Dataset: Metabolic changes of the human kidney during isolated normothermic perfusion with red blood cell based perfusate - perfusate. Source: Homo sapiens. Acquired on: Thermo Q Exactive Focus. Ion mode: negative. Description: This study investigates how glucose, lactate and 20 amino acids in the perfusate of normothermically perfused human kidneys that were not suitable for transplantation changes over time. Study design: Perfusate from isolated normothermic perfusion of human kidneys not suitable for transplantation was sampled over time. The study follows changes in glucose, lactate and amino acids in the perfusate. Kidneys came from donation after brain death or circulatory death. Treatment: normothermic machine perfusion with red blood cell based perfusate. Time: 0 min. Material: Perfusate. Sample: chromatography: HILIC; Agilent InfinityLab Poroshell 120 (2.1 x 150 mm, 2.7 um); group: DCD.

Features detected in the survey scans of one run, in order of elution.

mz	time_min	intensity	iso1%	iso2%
76.970	20.32	1.4e5	-	-
96.977	20.34	1.4e5	-	-
173.957	20.37	1.1e5	-	-
76.970	20.38	1.3e5	-	-
96.977	20.38	1.5e5	-	-
119.001	20.38	3.2e4	-	-
119.000	20.42	3.6e4	-	-
96.977	20.42	1.5e5	-	-
125.900	20.42	3.2e4	-	-
76.970	20.44	1.4e5	-	-
125.900	20.48	3.6e4	-	-
555.154	20.50	2.2e5	-	-
577.136	20.50	3.6e4	-	-
96.977	20.51	1.5e5	-	-
96.985	20.54	4.2e4	-	-
214.022	20.54	3.9e4	-	-
119.000	20.54	3.6e4	-	-
151.026	20.55	1.2e5	-	-
304.079	20.55	5.7e4	-	-
557.150	20.56	4.0e4	-	-
125.900	20.57	3.8e4	-	-
556.156	20.58	6.3e4	-	-
232.925	20.61	3.9e4	-	-
313.931	20.62	6.5e4	-	-
119.069	20.62	3.2e4	-	-
210.932	20.65	1.1e5	-	-
364.056	20.66	9.1e4	-	-
208.935	20.67	2.9e5	-	-
154.947	20.67	1.2e5	-	-
119.070	20.71	3.2e4	-	-
96.977	20.72	1.4e5	-	-
95.980	20.76	2.4e5	-	-
125.900	20.78	3.3e4	-	-
96.977	20.80	1.5e5	-	-
119.001	20.80	3.2e4	-	-
76.970	20.84	1.4e5	-	-
125.900	20.86	3.3e4	-	-
96.977	20.87	1.5e5	-	-
153.992	20.90	3.9e4	-	-
140.986	20.95	4.7e4	-	-
96.977	20.97	1.5e5	-	-
76.970	21.00	1.5e5	-	-
240.871	21.00	4.9e4	-	-
125.900	21.00	3.1e4	-	-
96.977	21.06	1.4e5	-	-
96.977	21.10	1.5e5	-	-
234.872	21.16	3.4e4	-	-
96.977	21.22	1.4e5	-	-
162.893	21.23	4.1e4	-	-
96.977	21.24	1.4e5	-	-
370.061	21.25	1.5e5	-	-
143.916	21.26	8.7e4	-	-
76.970	21.26	1.5e5	-	-
140.986	21.28	5.0e4	-	-
96.977	21.29	1.4e5	-	-
237.871	21.32	3.5e4	-	-
125.900	21.32	3.4e4	-	-
96.977	21.39	1.5e5	-	-
238.870	21.43	3.7e4	-	-
98.967	21.48	7.3e4	-	-
76.970	21.60	1.4e5	-	-
188.966	21.60	3.6e4	-	-
308.061	21.68	1.2e5	-	-
468.030	21.78	5.3e4	-	-
96.977	21.79	1.4e5	-	-
123.989	21.80	6.9e4	-	-
174.956	21.83	5.7e4	-	-
125.900	21.86	3.1e4	-	-
96.977	21.86	1.4e5	-	-
174.956	21.90	5.4e4	-	-
171.139	21.91	1.2e5	-	-
140.986	21.93	4.4e4	-	-
174.956	21.98	3.9e4	-	-
174.956	22.03	3.6e4	-	-
140.986	22.05	4.2e4	-	-
257.939	22.07	4.1e4	-	-
96.977	22.10	1.3e5	-	-
161.072	22.13	3.5e4	-	-
205.160	22.16	1.7e5	16	-
322.055	22.17	1.6e5	-	-
201.123	22.17	6.5e4	-	-
140.986	22.18	4.3e4	-	-
171.831	22.26	4.3e4	-	-
248.080	22.26	4.1e4	-	-
404.015	22.27	5.6e4	-	-
198.954	22.31	6.5e4	-	-
167.837	22.32	7.1e4	-	-
275.935	22.32	3.4e4	-	-
96.977	22.33	1.2e5	-	-
84.009	22.36	1.1e5	-	-
297.153	22.41	3.2e4	-	-
135.895	22.42	1.1e5	-	-
136.863	22.42	3.6e4	-	-
118.005	22.43	3.9e4	-	-
199.170	22.46	7.6e4	-	-
169.834	22.47	8.8e4	-	-
96.977	22.48	1.2e5	-	-
319.152	22.49	4.2e4	-	-
187.107	22.49	1.9e5	-	-
101.981	22.49	3.3e4	-	-
324.052	22.50	6.5e4	-	-
311.169	22.51	7.5e4	-	-
118.927	22.55	6.8e4	-	-
178.963	22.55	3.4e4	-	-
282.252	22.55	3.2e4	-	-
316.890	22.58	5.2e4	-	-
192.078	22.64	3.6e4	-	-
117.929	22.65	2.6e5	-	-
269.249	22.66	6.2e4	-	-
96.977	22.69	1.1e5	-	-
164.091	22.69	4.0e4	-	-
214.047	22.70	4.2e4	-	-
114.934	22.71	9.7e4	-	-
183.097	22.71	6.8e4	-	-
371.055	22.71	3.7e4	-	-
339.200	22.72	4.8e4	-	-
235.120	22.72	4.7e4	-	-
126.905	22.72	3.7e4	-	-
228.205	22.72	3.3e4	-	-
101.061	22.74	1.0e5	-	-
298.913	22.75	3.3e4	-	-
206.942	22.76	2.5e5	-	-
325.184	22.76	7.4e4	-	-
175.124	22.76	6.3e4	-	-
336.898	22.76	6.2e4	-	-
180.078	22.76	4.2e4	-	-
215.138	22.76	3.6e4	-	-
293.176	22.76	3.5e4	-	-
96.977	22.76	1.1e5	-	-
150.075	22.76	3.5e4	-	-
134.080	22.76	3.1e4	-	-
160.954	22.78	7.2e4	-	-
140.986	22.78	4.5e4	-	-
194.856	22.78	4.3e4	-	-
248.973	22.78	2.3e5	-	-
221.104	22.78	1.7e5	-	-
241.217	22.78	1.2e5	-	-
253.217	22.78	1.2e5	-	-
270.088	22.78	7.6e4	-	-
196.853	22.78	3.6e4	-	-
148.096	22.79	8.0e4	-	-
161.108	22.80	8.8e4	-	-
151.051	22.82	1.6e5	-	-
87.045	22.82	8.9e4	-	-
119.061	22.83	7.1e4	-	-
159.075	22.83	5.8e4	-	-
140.986	22.83	4.4e4	-	-
214.135	22.85	2.6e5	-	-
145.077	22.85	1.1e5	-	-
111.020	22.85	1.0e5	-	-
217.854	22.85	6.1e4	-	-
339.927	22.85	3.9e4	-	-
150.112	22.85	3.3e4	-	-
214.071	22.87	2.1e5	-	-
96.977	22.87	1.1e5	-	-
136.892	22.87	2.7e5	-	-
134.865	22.87	8.7e4	-	-
176.984	22.88	8.8e4	-	-
129.092	22.89	6.8e4	-	-
96.986	22.90	7.5e4	-	-
284.268	22.91	2.5e5	-	-
172.088	22.91	9.4e4	-	-
140.986	22.91	4.1e4	-	-
123.056	22.92	2.2e5	-	-
132.900	22.92	5.5e4	-	-
279.233	22.92	3.1e4	-	-
134.973	22.93	8.7e4	-	-
158.956	22.93	7.3e4	-	-
137.072	22.93	4.8e4	-	-
86.000	22.95	8.1e4	-	-
227.202	22.96	1.9e5	-	-
81.046	22.96	1.1e5	-	-
209.130	22.96	4.0e4	-	-
245.895	22.96	3.7e4	-	-
163.008	22.96	3.1e4	-	-
96.977	22.97	1.0e5	-	-
161.914	22.97	1.0e5	-	-
146.025	22.97	5.6e4	-	-
131.061	22.97	3.8e4	-	-
216.854	22.98	2.7e5	-	-
189.140	22.98	8.5e4	-	-
194.093	22.98	4.3e4	-	-
160.935	22.98	4.1e4	-	-
132.868	22.99	1.5e5	-	-
135.093	22.99	9.3e4	-	-
357.938	22.99	4.5e4	-	-
281.249	23.00	1.6e5	-	-
243.899	23.00	9.7e4	-	-
219.175	23.00	9.0e4	-	-
258.921	23.00	4.0e4	-	-
257.240	23.00	3.8e4	-	-
146.966	23.01	2.6e5	-	-
349.074	23.01	1.9e5	-	-
210.088	23.01	1.3e5	-	-
276.932	23.01	1.2e5	-	-
83.033	23.01	1.1e5	-	-
96.977	23.20	3.5e4	-	-
96.977	23.26	3.9e4	-	-
96.977	23.29	4.1e4	-	-
81.046	23.34	3.9e4	8	-
322.055	23.41	1.4e5	8	37
76.970	23.48	7.0e4	-	-
133.066	23.49	1.4e5	-	-
96.977	23.49	6.0e4	-	-
232.925	23.51	7.2e4	-	-
232.979	23.51	3.5e4	-	-
114.936	23.52	4.9e4	-	-
123.902	23.52	4.2e4	-	-
81.046	23.53	6.2e4	-	-
404.014	23.54	1.4e5	23	11
160.935	23.54	6.0e4	-	-
357.938	23.54	5.1e4	-	-
316.890	23.54	4.6e4	24	14
221.875	23.54	3.4e4	-	-
394.868	23.54	3.4e4	28	15
217.854	23.54	1.7e5	4	4
114.934	23.54	1.6e5	-	-
294.831	23.54	1.3e5	28	-
118.927	23.54	1.1e5	-	-
135.895	23.54	9.7e4	5	-
214.859	23.54	8.2e4	-	-
76.970	23.54	8.0e4	-	-
158.939	23.54	6.0e4	-	-
218.852	23.54	4.4e4	-	-
83.033	23.54	4.1e4	-	-
316.779	23.55	3.4e4	32	-
96.977	23.66	6.1e4	-	-
272.883	23.66	6.0e4	-	-
152.035	23.66	5.9e4	-	-
219.175	23.67	1.8e5	16	-
305.082	23.67	2.1e5	19	9
149.108	23.67	1.8e5	10	-
151.040	23.67	1.6e5	6	-
187.051	23.67	1.2e5	-	-
197.061	23.67	5.5e4	-	-
118.030	23.67	4.9e4	-	-
397.108	23.67	4.5e4	32	-
227.071	23.67	3.4e4	-	-
101.981	23.67	3.4e4	-	-
136.892	23.68	2.5e5	-	-
229.051	23.68	1.4e5	15	-
137.024	23.68	1.0e5	-	-
109.041	23.68	9.9e4	6	-
83.025	23.68	8.4e4	-	-
123.056	23.68	6.5e4	-	-
115.076	23.68	5.0e4	-	-
132.900	23.68	4.8e4	-	-
86.025	23.68	4.7e4	-	-
289.087	23.68	4.3e4	19	-
106.041	23.68	4.1e4	-	-
243.066	23.68	3.7e4	-	-
149.061	23.68	3.7e4	-	-
162.914	23.69	1.3e5	-	-
86.000	23.69	1.2e5	-	-
201.906	23.69	1.1e5	-	-
138.020	23.69	4.6e4	-	-
381.113	23.69	4.4e4	20	-
434.052	23.69	4.0e4	-	-
247.990	23.69	3.1e4	-	-
162.914	23.72	1.5e5	10	-
115.921	23.72	7.8e4	-	-
159.919	23.72	6.8e4	-	-
351.069	23.72	4.4e4	-	-
163.912	23.72	3.7e4	-	-
177.909	23.72	3.2e4	-	-
124.984	23.73	2.3e5	-	-
111.020	23.73	1.5e5	-	-
105.989	23.73	1.4e5	-	-
243.899	23.73	1.1e5	-	-
284.958	23.73	9.6e4	-	-
257.939	23.73	6.9e4	-	-
244.897	23.73	6.5e4	-	-
281.983	23.73	5.5e4	-	-
245.895	23.73	4.1e4	-	-
166.014	23.73	4.1e4	-	-
212.075	24.02	1.9e5	11	-
155.002	24.02	8.9e4	-	-
255.233	24.02	5.5e4	15	-
349.074	24.02	4.5e4	9	-
146.966	24.02	3.8e4	-	-
283.264	24.02	3.1e4	18	-
